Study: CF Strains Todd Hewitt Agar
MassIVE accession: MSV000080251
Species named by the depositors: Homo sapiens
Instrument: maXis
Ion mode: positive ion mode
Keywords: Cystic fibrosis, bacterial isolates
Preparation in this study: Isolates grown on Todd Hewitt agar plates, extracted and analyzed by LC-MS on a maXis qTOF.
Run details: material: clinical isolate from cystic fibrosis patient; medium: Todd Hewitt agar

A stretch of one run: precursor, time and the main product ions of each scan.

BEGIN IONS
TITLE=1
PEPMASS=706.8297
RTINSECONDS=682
706.8320 100
647.7318 35
482.4901 23
233.2765 17
703.7234 16
594.6608 15
418.4350 15
704.8107 14
95.1263 13
260.2772 13
284.2950 13
414.4438 12
495.4929 12
593.6203 12
END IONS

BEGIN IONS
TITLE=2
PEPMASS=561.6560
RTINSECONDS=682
561.6567 100
559.6215 90
449.4792 78
515.5375 54
559.7580 49
450.4850 48
337.3185 28
451.4881 28
559.6874 23
183.1374 22
519.0518 22
265.3120 22
94.1090 21
137.1521 21
END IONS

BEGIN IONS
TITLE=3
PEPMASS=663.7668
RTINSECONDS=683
661.7542 100
663.7697 58
297.3332 31
549.5754 22
660.7982 20
601.7091 18
279.3155 16
550.5822 14
153.1583 13
489.5343 12
251.1991 11
298.3352 11
510.7899 11
280.3164 11
END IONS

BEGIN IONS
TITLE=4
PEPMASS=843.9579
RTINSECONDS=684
843.9589 100
839.9703 66
840.9745 49
308.2839 41
115.1248 29
761.9157 22
329.3094 21
356.3904 21
783.9259 21
707.5504 20
610.6714 20
841.9527 18
186.1980 18
647.7314 18
END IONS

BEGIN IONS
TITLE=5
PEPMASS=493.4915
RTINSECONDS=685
493.4916 100
381.3422 88
269.1919 28
382.3445 22
270.1981 5
223.1761 4
383.3459 3
189.1369 3
END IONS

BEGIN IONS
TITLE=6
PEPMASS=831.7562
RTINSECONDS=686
829.7584 100
831.7579 98
828.7375 58
334.2326 42
827.7762 26
334.2639 25
295.1754 20
335.2401 14
749.6732 14
774.7074 13
394.2669 13
768.7028 11
314.2069 11
768.0862 11
END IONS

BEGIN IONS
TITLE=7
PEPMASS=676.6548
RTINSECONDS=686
676.6558 100
564.5038 20
674.6280 16
594.6324 14
616.6333 14
434.4153 13
595.6293 11
610.1705 10
563.4687 10
217.1568 10
449.3045 9
211.1836 9
504.4601 9
398.4371 8
END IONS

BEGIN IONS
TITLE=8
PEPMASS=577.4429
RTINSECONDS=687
577.4424 100
575.4248 75
235.1654 34
517.4200 22
253.1805 19
516.4058 18
405.3029 17
223.1694 17
515.4062 17
189.1610 17
233.1522 16
269.1752 16
187.1499 15
568.4648 14
END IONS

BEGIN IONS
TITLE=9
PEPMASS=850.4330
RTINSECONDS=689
371.1835 100
847.7449 62
848.7551 52
372.1905 33
445.2122 32
446.2161 25
846.7791 25
356.1482 25
658.6505 22
475.4200 20
373.1741 18
355.1465 17
429.1812 15
447.2209 15
END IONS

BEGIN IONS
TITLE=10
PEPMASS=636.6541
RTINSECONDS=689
264.1798 100
262.1613 43
192.1799 28
265.1832 26
280.1787 20
191.1662 20
263.1679 17
225.1247 17
217.2100 16
220.1454 16
216.1492 16
283.3264 15
190.1651 14
220.1855 13
END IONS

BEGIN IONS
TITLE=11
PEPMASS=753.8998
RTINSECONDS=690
753.8959 100
749.8587 62
751.8642 45
118.1382 36
750.8576 29
749.9437 24
666.8358 24
320.2890 21
264.2401 21
641.7303 18
691.8181 16
689.7800 16
274.2591 15
254.8513 14
END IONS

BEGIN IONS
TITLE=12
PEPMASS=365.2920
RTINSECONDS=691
148.1738 100
306.3290 100
181.1669 89
329.8257 88
91.0154 80
184.9709 70
161.0849 61
END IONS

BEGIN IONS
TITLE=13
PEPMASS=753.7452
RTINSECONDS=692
320.2174 100
749.6989 98
753.7378 72
750.7045 65
751.7132 62
118.1103 47
689.6689 43
265.1806 32
264.1772 30
641.5890 29
555.5330 28
628.5043 28
245.1692 27
691.6745 26
END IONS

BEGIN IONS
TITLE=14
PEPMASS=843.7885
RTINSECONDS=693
843.7865 100
783.7516 20
784.7620 18
761.7698 9
762.7742 9
785.7557 7
306.2269 4
841.7880 4
438.3799 4
649.6202 4
387.3344 3
140.1021 3
324.2357 3
346.2385 3
END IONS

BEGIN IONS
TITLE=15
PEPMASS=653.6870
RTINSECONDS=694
264.1800 100
546.4948 15
265.1819 14
225.1223 13
282.1955 12
192.1807 11
544.4769 10
218.1655 7
236.1763 6
190.1633 6
266.1844 6
150.1241 5
432.3246 5
220.1472 4
END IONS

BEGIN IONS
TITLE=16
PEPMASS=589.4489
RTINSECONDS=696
587.4716 100
587.5472 99
587.4365 98
586.4957 52
541.2872 41
273.1607 39
76.0405 39
484.0595 39
139.0802 38
281.1700 38
310.3083 37
176.0615 36
244.1672 36
263.1595 35
END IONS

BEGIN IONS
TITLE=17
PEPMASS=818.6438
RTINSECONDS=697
818.6464 100
345.2149 65
389.2049 42
815.5385 32
706.5186 30
748.5296 26
816.5634 24
548.3913 23
346.2189 22
501.3074 16
749.5302 16
87.0453 16
323.1646 16
642.1000 16
END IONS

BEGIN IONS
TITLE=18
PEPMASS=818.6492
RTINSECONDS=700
818.6560 100
345.2162 39
389.2019 37
815.5486 33
816.5594 31
706.5380 26
305.1477 26
749.5307 25
662.5388 23
133.0885 22
815.5091 22
117.0886 21
323.1599 21
122.9464 20
END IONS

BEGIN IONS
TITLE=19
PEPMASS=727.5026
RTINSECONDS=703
727.5016 100
667.5263 43
87.0454 25
666.5284 19
203.1252 19
280.1210 17
725.6743 15
214.1548 15
408.2568 14
685.6219 14
531.3530 14
300.1985 13
272.1960 13
725.0192 13
END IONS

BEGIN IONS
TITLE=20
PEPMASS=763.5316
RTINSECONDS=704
763.5353 100
761.5167 41
651.3976 11
760.5897 11
89.0619 9
651.4943 9
368.2113 9
190.1231 9
258.1639 9
407.2171 8
577.3862 8
611.4406 8
149.0939 8
589.3707 8
END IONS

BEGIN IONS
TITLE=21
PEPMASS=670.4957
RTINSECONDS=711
670.4985 100
474.3112 99
587.4354 78
586.4385 73
530.3752 68
531.3737 55
558.3808 24
530.4315 22
79.0637 20
94.9919 20
587.4945 19
588.5406 18
589.4361 18
586.5457 17
END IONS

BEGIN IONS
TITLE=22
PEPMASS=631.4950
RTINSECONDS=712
586.4375 100
530.3727 88
474.3100 66
531.3802 53
587.4440 33
474.3756 26
588.4387 26
350.2295 18
522.4552 17
165.0949 17
309.7311 16
360.2180 14
362.1789 14
414.2355 14
END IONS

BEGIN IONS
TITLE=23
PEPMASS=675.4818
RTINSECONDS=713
675.4810 100
530.3742 47
177.0885 35
586.4438 29
497.3746 24
672.5251 19
587.4387 16
475.3145 15
631.3935 15
592.5046 14
322.2438 14
505.3445 13
337.2292 13
565.3551 13
END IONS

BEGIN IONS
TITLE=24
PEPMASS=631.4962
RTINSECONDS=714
530.3743 100
474.3136 89
586.4375 54
531.3731 30
475.3111 23
587.4438 18
418.2511 16
531.0588 15
532.3790 15
629.4146 15
474.3819 15
324.2111 11
628.7587 10
627.9243 9
END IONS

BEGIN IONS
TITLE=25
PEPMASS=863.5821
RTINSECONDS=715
863.5854 100
861.5624 41
804.5606 17
859.6148 12
803.5706 12
311.1075 11
293.0955 11
861.1548 9
247.1389 8
275.1382 7
812.3617 7
860.6096 7
316.1513 7
409.2881 7
END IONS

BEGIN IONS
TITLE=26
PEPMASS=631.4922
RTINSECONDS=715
586.4340 100
530.3754 97
474.3120 86
587.4416 31
475.3133 30
531.3746 21
418.2522 18
521.3458 15
628.7773 15
452.2295 15
518.3397 14
277.1401 14
474.3684 14
532.3759 13
END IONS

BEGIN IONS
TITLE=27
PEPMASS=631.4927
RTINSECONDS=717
474.3108 100
530.3753 81
586.4312 47
531.3743 28
418.2408 22
587.4382 19
628.9182 19
585.3989 18
629.3867 17
629.0935 17
629.5492 17
335.2644 16
616.4523 15
117.0902 15
END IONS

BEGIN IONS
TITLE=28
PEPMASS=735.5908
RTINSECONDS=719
391.2589 100
409.2680 44
521.3995 41
392.2617 37
522.3923 31
735.5829 26
677.4706 24
279.1346 21
391.3166 20
651.5277 19
623.4551 19
733.5359 19
606.4735 16
285.1097 14
END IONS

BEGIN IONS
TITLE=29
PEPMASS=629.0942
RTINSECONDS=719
586.4387 100
629.0927 26
186.1253 24
587.4590 17
530.3735 17
244.1751 15
157.1045 14
87.0456 14
67.9838 14
115.0736 14
272.1783 13
287.1792 13
468.7623 13
625.4026 13
END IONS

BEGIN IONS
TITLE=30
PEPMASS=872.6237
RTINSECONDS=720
872.6229 100
870.6113 58
229.1452 12
261.0761 11
363.1865 10
389.7623 10
870.6954 10
215.1412 10
231.1960 10
251.1852 10
612.4206 9
532.3233 9
568.8024 9
737.5032 9
END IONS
